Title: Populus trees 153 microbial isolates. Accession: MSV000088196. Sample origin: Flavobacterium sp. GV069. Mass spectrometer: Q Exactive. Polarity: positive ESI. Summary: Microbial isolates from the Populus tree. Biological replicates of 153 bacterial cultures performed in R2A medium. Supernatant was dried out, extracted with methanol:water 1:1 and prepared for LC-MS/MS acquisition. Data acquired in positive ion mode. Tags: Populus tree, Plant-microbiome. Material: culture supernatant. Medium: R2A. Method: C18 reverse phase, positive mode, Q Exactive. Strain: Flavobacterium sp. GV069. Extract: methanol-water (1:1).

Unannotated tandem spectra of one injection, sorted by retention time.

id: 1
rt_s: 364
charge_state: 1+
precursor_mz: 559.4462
mzs: [107.086, 109.065, 123.042, 123.080, 137.096, 192.114, 253.221, 253.723, 254.226, 311.740, 325.776, 387.338, 429.360, 446.386, 500.396, 501.400, 517.332, 517.423, 542.418, 543.422, 548.573, 559.445]
intensities: [0.7, 0.8, 1.2, 1.3, 0.7, 0.8, 5.2, 1.5, 0.7, 0.7, 0.7, 5.4, 3.3, 0.9, 4.4, 1.4, 0.8, 1.7, 29.7, 9.0, 0.7, 100.0]

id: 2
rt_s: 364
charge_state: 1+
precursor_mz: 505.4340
mzs: [192.114, 253.221, 253.722, 332.306, 386.353, 387.337, 388.341, 404.364, 429.359, 430.363, 445.402, 446.386, 447.389, 463.412, 464.416, 471.381, 472.384, 487.394, 487.425, 488.408, 489.411, 505.434]
intensities: [0.6, 1.9, 0.6, 0.8, 1.1, 14.9, 2.3, 1.9, 13.6, 2.2, 0.7, 23.4, 4.8, 17.8, 3.5, 11.1, 2.3, 0.6, 0.9, 46.2, 10.0, 100.0]

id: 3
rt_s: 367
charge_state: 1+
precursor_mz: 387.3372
mzs: [101.060, 111.081, 113.060, 121.101, 123.081, 134.027, 169.086, 178.032, 179.036, 182.030, 220.010, 224.038, 225.042, 237.070, 252.214, 253.221, 266.228, 307.075, 329.259, 339.047, 341.046, 387.338]
intensities: [1.0, 1.1, 1.1, 0.8, 2.4, 1.8, 0.9, 23.7, 2.8, 1.7, 9.1, 5.6, 1.2, 0.9, 1.1, 4.5, 0.9, 2.2, 1.3, 3.2, 0.9, 100.0]

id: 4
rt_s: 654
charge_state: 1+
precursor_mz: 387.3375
mzs: [111.912, 118.003, 123.042, 123.080, 132.038, 135.927, 172.956, 174.957, 176.953, 253.221, 255.121, 281.877, 299.887, 300.937, 318.948, 322.904, 343.006, 380.069, 387.338]
intensities: [1.2, 1.2, 2.3, 2.4, 1.3, 1.4, 1.9, 4.8, 1.8, 4.3, 3.6, 2.0, 2.5, 6.8, 10.1, 1.6, 2.0, 1.3, 100.0]

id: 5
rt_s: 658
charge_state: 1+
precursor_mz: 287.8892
mzs: [112.051, 130.061, 155.975, 180.956, 182.953, 201.044, 203.971, 204.949, 205.969, 222.961, 237.206, 240.906, 240.939, 245.915, 246.132, 247.027, 247.145, 252.213, 263.924, 266.229, 266.730, 267.232]
intensities: [4.5, 3.5, 7.4, 4.0, 11.1, 5.2, 3.5, 3.8, 6.6, 3.9, 12.6, 4.9, 13.0, 6.9, 3.8, 3.3, 3.7, 3.3, 3.1, 8.2, 100.0, 13.0]
